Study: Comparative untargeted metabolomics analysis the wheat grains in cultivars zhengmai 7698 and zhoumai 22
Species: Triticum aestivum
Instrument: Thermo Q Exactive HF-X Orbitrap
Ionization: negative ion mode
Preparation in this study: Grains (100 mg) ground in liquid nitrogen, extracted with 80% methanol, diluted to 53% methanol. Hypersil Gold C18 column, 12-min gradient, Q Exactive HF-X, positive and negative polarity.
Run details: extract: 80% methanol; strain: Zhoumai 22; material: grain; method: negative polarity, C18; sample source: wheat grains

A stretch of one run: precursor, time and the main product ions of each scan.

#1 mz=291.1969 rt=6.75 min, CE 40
BEGIN PEAKS
	92.9954 <4%>
	112.9843 <11%>
	121.1027 <7%>
	154.9943 <9%>
	187.0012 <8%>
	202.9921 <14%>
	204.9891 <22%>
	207.1415 <7%>
	214.9036 <24%>
	222.9995 <12%>
	230.9857 <11%>
	240.9891 <17%>
	242.9896 <8%>
	250.9924 <23%>
	270.9828 <10%>
	271.0073 <19%>
	273.1907 <7%>
	291.1967 <100%>
END PEAKS

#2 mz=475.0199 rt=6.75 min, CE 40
BEGIN PEAKS
	68.9950 <12%>
	163.0247 <8%>
	214.0852 <100%>
	214.1111 <28%>
	290.9899 <10%>
	300.9877 <36%>
	326.9937 <26%>
	334.9995 <15%>
	345.9897 <8%>
	354.9884 <9%>
	368.9836 <10%>
	374.9865 <38%>
	387.0031 <8%>
	394.9996 <33%>
	407.2825 <41%>
	414.9950 <50%>
	435.0028 <44%>
	455.0065 <53%>
END PEAKS

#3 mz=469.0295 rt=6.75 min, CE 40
BEGIN PEAKS
	112.9849 <62%>
	151.0268 <25%>
	228.9905 <21%>
	264.9937 <34%>
	265.1429 <80%>
	278.9875 <24%>
	300.9946 <57%>
	302.9882 <26%>
	314.9904 <36%>
	333.1324 <26%>
	340.9907 <26%>
	348.9953 <26%>
	368.9960 <50%>
	384.9926 <22%>
	388.9946 <70%>
	409.0006 <75%>
	429.0031 <72%>
	449.0059 <100%>
END PEAKS

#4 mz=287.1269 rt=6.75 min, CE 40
BEGIN PEAKS
	116.9958 <9%>
	154.9934 <10%>
	178.9927 <12%>
	190.9923 <7%>
	213.9043 <40%>
	216.9888 <26%>
	218.9853 <14%>
	219.1380 <17%>
	220.9859 <11%>
	225.1852 <22%>
	226.9918 <24%>
	238.9955 <9%>
	241.1803 <30%>
	243.1032 <7%>
	246.9995 <26%>
	259.1345 <8%>
	266.9900 <100%>
	287.1303 <71%>
END PEAKS

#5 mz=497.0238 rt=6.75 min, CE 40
BEGIN PEAKS
	89.0237 <41%>
	92.9949 <30%>
	112.9857 <27%>
	157.0125 <54%>
	244.9828 <23%>
	264.9911 <35%>
	276.9916 <33%>
	292.9890 <31%>
	300.9877 <100%>
	302.9881 <32%>
	312.9955 <28%>
	376.9926 <66%>
	388.9893 <30%>
	396.9974 <33%>
	416.9963 <57%>
	437.0050 <92%>
	457.0033 <67%>
	477.0085 <64%>
END PEAKS

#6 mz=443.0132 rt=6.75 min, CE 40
BEGIN PEAKS
	102.9558 <100%>
	112.9847 <56%>
	116.9958 <16%>
	214.2697 <20%>
	238.9329 <48%>
	264.9928 <16%>
	266.9903 <16%>
	276.9929 <19%>
	295.0035 <15%>
	314.9927 <35%>
	329.1784 <31%>
	334.9964 <18%>
	342.9904 <32%>
	352.9910 <17%>
	362.9953 <57%>
	382.9993 <46%>
	402.9965 <71%>
	423.0013 <75%>
END PEAKS

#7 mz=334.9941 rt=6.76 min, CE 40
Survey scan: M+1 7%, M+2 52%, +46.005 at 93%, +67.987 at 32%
BEGIN PEAKS
	116.9960 <7%>
	170.9884 <8%>
	178.9944 <10%>
	190.9941 <7%>
	214.7514 <19%>
	216.9894 <17%>
	226.9938 <8%>
	228.9890 <39%>
	244.9879 <15%>
	247.0021 <10%>
	248.9992 <12%>
	264.9934 <15%>
	266.9852 <56%>
	268.9838 <7%>
	274.9986 <20%>
	294.9864 <60%>
	300.9800 <12%>
	314.9928 <100%>
END PEAKS

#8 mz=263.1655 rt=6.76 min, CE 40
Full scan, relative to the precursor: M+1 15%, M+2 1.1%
BEGIN PEAKS
	160.0886 <4%>
	162.1042 <3%>
	194.0943 <1%>
	194.9893 <1%>
	202.9917 <1%>
	205.1593 <5%>
	214.9952 <1%>
	217.1600 <1%>
	219.1751 <8%>
	223.0012 <1%>
	235.1702 <6%>
	242.9904 <2%>
	243.0141 <1%>
	245.1548 <2%>
	250.1610 <1%>
	263.1654 <100%>
END PEAKS

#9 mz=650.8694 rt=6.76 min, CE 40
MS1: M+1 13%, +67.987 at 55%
BEGIN PEAKS
	162.0182 <46%>
	174.9565 <89%>
	197.8952 <51%>
	268.2772 <57%>
	300.9996 <100%>
	352.3712 <52%>
END PEAKS

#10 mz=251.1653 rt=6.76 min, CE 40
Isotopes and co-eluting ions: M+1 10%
BEGIN PEAKS
	112.9847 <14%>
	114.9884 <15%>
	116.9958 <10%>
	164.9961 <5%>
	182.9891 <8%>
	190.9939 <13%>
	195.1387 <5%>
	202.9925 <15%>
	207.1036 <5%>
	207.1401 <5%>
	210.9808 <5%>
	210.9994 <24%>
	223.0010 <7%>
	223.1730 <11%>
	230.9895 <13%>
	231.0100 <20%>
	233.1577 <8%>
	251.1686 <100%>
END PEAKS

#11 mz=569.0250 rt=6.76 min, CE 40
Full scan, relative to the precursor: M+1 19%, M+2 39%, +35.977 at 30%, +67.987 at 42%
BEGIN PEAKS
	55.9378 <5%>
	213.8207 <100%>
	301.0048 <22%>
	364.9863 <12%>
	384.9950 <6%>
	425.0059 <10%>
	489.0089 <6%>
	509.0101 <9%>
	529.0006 <7%>
	549.0229 <11%>
	569.0226 <21%>
END PEAKS

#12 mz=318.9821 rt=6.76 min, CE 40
BEGIN PEAKS
	92.9956 <24%>
	112.9845 <53%>
	114.9886 <39%>
	116.9949 <38%>
	154.9916 <35%>
	182.9890 <29%>
	202.9923 <37%>
	204.9888 <33%>
	213.8598 <52%>
	213.8864 <58%>
	232.9870 <29%>
	238.9922 <35%>
	250.9933 <36%>
	259.0028 <30%>
	278.9909 <100%>
	290.9849 <48%>
	298.9927 <98%>
	300.9810 <29%>
END PEAKS

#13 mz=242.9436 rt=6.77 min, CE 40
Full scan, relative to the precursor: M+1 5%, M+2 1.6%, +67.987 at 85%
BEGIN PEAKS
	118.9652 <13%>
	146.9603 <72%>
	160.9764 <3%>
	174.9555 <100%>
	181.1591 <8%>
	202.9927 <3%>
	214.9715 <5%>
	223.0011 <3%>
	225.1494 <12%>
END PEAKS

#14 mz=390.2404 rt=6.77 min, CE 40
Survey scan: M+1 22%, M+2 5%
BEGIN PEAKS
	89.9638 <1%>
	100.0767 <2%>
	175.0144 <10%>
	190.0892 <1%>
	232.0874 <2%>
	248.1037 <6%>
	289.1607 <1%>
	300.9765 <1%>
	301.0099 <1%>
	305.1742 <5%>
	329.9915 <1%>
	349.9986 <1%>
	350.9933 <1%>
	369.9910 <1%>
	372.2292 <7%>
	390.2403 <100%>
END PEAKS

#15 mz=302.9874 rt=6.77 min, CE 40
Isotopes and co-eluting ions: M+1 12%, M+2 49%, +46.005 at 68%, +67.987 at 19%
BEGIN PEAKS
	92.9947 <14%>
	116.9947 <12%>
	154.9940 <5%>
	166.9254 <11%>
	166.9936 <10%>
	176.9969 <5%>
	178.9944 <5%>
	204.9905 <4%>
	214.9931 <17%>
	216.9891 <51%>
	235.0001 <15%>
	242.9896 <8%>
	252.9903 <4%>
	254.9895 <30%>
	262.9917 <20%>
	271.1938 <8%>
	282.9853 <100%>
	300.9749 <8%>
END PEAKS

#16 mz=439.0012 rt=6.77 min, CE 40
BEGIN PEAKS
	216.9926 <10%>
	264.9920 <15%>
	290.9898 <15%>
	298.9961 <10%>
	300.9937 <27%>
	302.9886 <13%>
	314.9893 <10%>
	319.0012 <11%>
	330.9873 <19%>
	338.9942 <35%>
	350.9928 <24%>
	358.9894 <36%>
	371.2477 <10%>
	378.9376 <12%>
	378.9978 <43%>
	399.0028 <48%>
	418.9929 <50%>
	439.0056 <100%>
END PEAKS

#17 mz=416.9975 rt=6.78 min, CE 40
BEGIN PEAKS
	216.9921 <7%>
	228.9913 <8%>
	240.9936 <13%>
	252.9911 <7%>
	266.9893 <9%>
	288.9891 <24%>
	290.9846 <34%>
	300.9855 <18%>
	308.9999 <13%>
	316.9883 <11%>
	328.9917 <16%>
	336.9978 <27%>
	349.2009 <43%>
	356.9887 <34%>
	376.9950 <41%>
	397.0008 <53%>
	399.0671 <10%>
	417.0023 <100%>
END PEAKS

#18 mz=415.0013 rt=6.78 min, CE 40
BEGIN PEAKS
	240.9902 <9%>
	268.9866 <9%>
	276.9919 <8%>
	278.9166 <8%>
	278.9889 <12%>
	290.9871 <10%>
	300.9698 <9%>
	301.0061 <11%>
	306.9830 <10%>
	314.9950 <17%>
	326.9929 <20%>
	328.9827 <25%>
	334.9958 <18%>
	346.9991 <14%>
	354.9956 <26%>
	374.9971 <33%>
	394.9969 <37%>
	415.0003 <100%>
END PEAKS

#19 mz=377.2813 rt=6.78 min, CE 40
BEGIN PEAKS
	80.9640 <36%>
	104.9528 <10%>
	193.0877 <10%>
	217.9866 <12%>
	240.9889 <11%>
	245.1153 <21%>
	247.2068 <32%>
	273.1473 <52%>
	288.9900 <15%>
	290.9860 <21%>
	291.1964 <22%>
	295.2281 <38%>
	304.2290 <15%>
	309.2072 <100%>
	316.9956 <12%>
	331.1896 <41%>
	336.9999 <16%>
	356.9916 <25%>
END PEAKS

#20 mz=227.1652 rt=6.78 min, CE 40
BEGIN PEAKS
	86.9936 <4%>
	92.9951 <2%>
	102.9874 <6%>
	114.9875 <8%>
	130.9827 <33%>
	140.9949 <6%>
	142.9919 <6%>
	158.9778 <45%>
	163.0000 <5%>
	166.9947 <3%>
	178.9923 <16%>
	181.0735 <3%>
	187.0016 <3%>
	199.0011 <3%>
	206.9895 <13%>
	207.0084 <4%>
	216.2760 <10%>
	227.1650 <100%>
END PEAKS

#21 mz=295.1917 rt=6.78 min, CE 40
BEGIN PEAKS
	114.9889 <4%>
	130.9826 <19%>
	158.9778 <34%>
	178.9919 <6%>
	206.9894 <4%>
	226.9686 <5%>
	226.9958 <7%>
	227.1651 <14%>
	228.9891 <9%>
	235.0016 <5%>
	249.1479 <10%>
	251.2019 <32%>
	254.9894 <7%>
	255.0147 <6%>
	266.9864 <11%>
	274.9981 <9%>
	277.1817 <8%>
	295.1919 <100%>
END PEAKS

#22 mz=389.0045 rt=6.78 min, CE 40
BEGIN PEAKS
	92.9953 <25%>
	204.9916 <27%>
	216.9915 <21%>
	252.9922 <32%>
	262.9975 <17%>
	272.9995 <17%>
	280.9868 <26%>
	288.9955 <37%>
	290.9909 <21%>
	300.9913 <36%>
	302.9918 <39%>
	304.9861 <19%>
	308.9940 <54%>
	320.9999 <30%>
	328.9930 <72%>
	340.9906 <35%>
	348.9994 <85%>
	368.9934 <100%>
END PEAKS

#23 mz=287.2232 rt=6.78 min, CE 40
BEGIN PEAKS
	116.9956 <5%>
	154.9936 <5%>
	178.9944 <5%>
	190.9927 <6%>
	192.9907 <5%>
	216.9894 <15%>
	218.9856 <11%>
	219.1386 <8%>
	220.9866 <7%>
	226.9962 <13%>
	238.9966 <7%>
	241.1805 <8%>
	243.1403 <8%>
	247.0001 <14%>
	266.9908 <66%>
	269.2167 <7%>
	285.2119 <6%>
	287.2274 <100%>
END PEAKS

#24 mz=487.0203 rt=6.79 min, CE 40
BEGIN PEAKS
	92.9955 <17%>
	112.9855 <17%>
	139.9874 <18%>
	266.9904 <18%>
	290.9921 <30%>
	301.0029 <48%>
	302.9918 <49%>
	322.9958 <37%>
	340.9867 <24%>
	343.0028 <28%>
	350.9956 <19%>
	378.9921 <20%>
	386.9945 <31%>
	406.9984 <53%>
	426.9993 <75%>
	447.0048 <59%>
	466.9343 <18%>
	466.9998 <100%>
END PEAKS

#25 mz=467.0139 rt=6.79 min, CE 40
BEGIN PEAKS
	78.9582 <21%>
	96.9596 <22%>
	215.1943 <100%>
	215.2196 <26%>
	266.9914 <18%>
	290.9871 <25%>
	300.9751 <21%>
	301.0070 <16%>
	302.9891 <24%>
	317.2155 <19%>
	322.9958 <17%>
	338.9916 <30%>
	340.9874 <21%>
	366.9860 <21%>
	386.9914 <18%>
	406.9933 <51%>
	426.9998 <49%>
	446.9960 <60%>
END PEAKS

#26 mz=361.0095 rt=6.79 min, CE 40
BEGIN PEAKS
	89.0232 <35%>
	157.0108 <31%>
	214.0816 <52%>
	214.1080 <33%>
	221.1323 <13%>
	221.1574 <16%>
	236.1086 <22%>
	247.2056 <46%>
	252.9926 <46%>
	254.9850 <28%>
	272.9959 <30%>
	280.9829 <36%>
	290.9904 <23%>
	292.9875 <13%>
	293.1806 <16%>
	300.9969 <71%>
	320.9975 <58%>
	340.9934 <100%>
END PEAKS

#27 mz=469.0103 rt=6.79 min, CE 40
BEGIN PEAKS
	112.9858 <22%>
	140.9967 <9%>
	171.2029 <8%>
	278.9904 <9%>
	284.9994 <10%>
	290.9902 <8%>
	301.0074 <11%>
	302.9888 <9%>
	328.9876 <11%>
	340.9877 <12%>
	342.9870 <9%>
	348.9935 <9%>
	368.9887 <13%>
	388.9969 <32%>
	409.0001 <27%>
	428.9961 <32%>
	449.0056 <43%>
	469.0093 <100%>
END PEAKS

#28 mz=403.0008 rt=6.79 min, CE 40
BEGIN PEAKS
	204.9909 <7%>
	226.9946 <8%>
	264.9910 <7%>
	266.9901 <17%>
	274.9955 <8%>
	276.9936 <9%>
	278.9867 <8%>
	300.9730 <11%>
	301.0125 <10%>
	302.9902 <8%>
	314.9917 <33%>
	316.9837 <26%>
	334.9981 <14%>
	335.2287 <13%>
	342.9893 <26%>
	362.9949 <47%>
	382.9973 <40%>
	402.9973 <100%>
END PEAKS

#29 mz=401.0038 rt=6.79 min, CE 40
BEGIN PEAKS
	112.9856 <14%>
	216.9911 <11%>
	228.9904 <10%>
	252.9919 <9%>
	264.9934 <13%>
	265.1477 <13%>
	266.9900 <12%>
	290.9912 <12%>
	292.9877 <9%>
	301.0005 <31%>
	314.9903 <10%>
	320.9949 <20%>
	333.2119 <9%>
	340.9918 <49%>
	352.9874 <8%>
	360.9974 <35%>
	380.9965 <51%>
	400.9986 <100%>
END PEAKS

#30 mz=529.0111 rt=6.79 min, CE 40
BEGIN PEAKS
	80.9158 <68%>
	112.9855 <9%>
	124.9667 <100%>
	165.9937 <48%>
	223.0031 <7%>
	240.9908 <8%>
	301.0045 <20%>
	322.9954 <8%>
	340.9908 <8%>
	383.2154 <7%>
	388.9926 <8%>
	402.9920 <9%>
	428.9975 <10%>
	448.9967 <10%>
	468.9997 <12%>
	489.0053 <13%>
	509.0049 <17%>
	529.0082 <43%>
END PEAKS
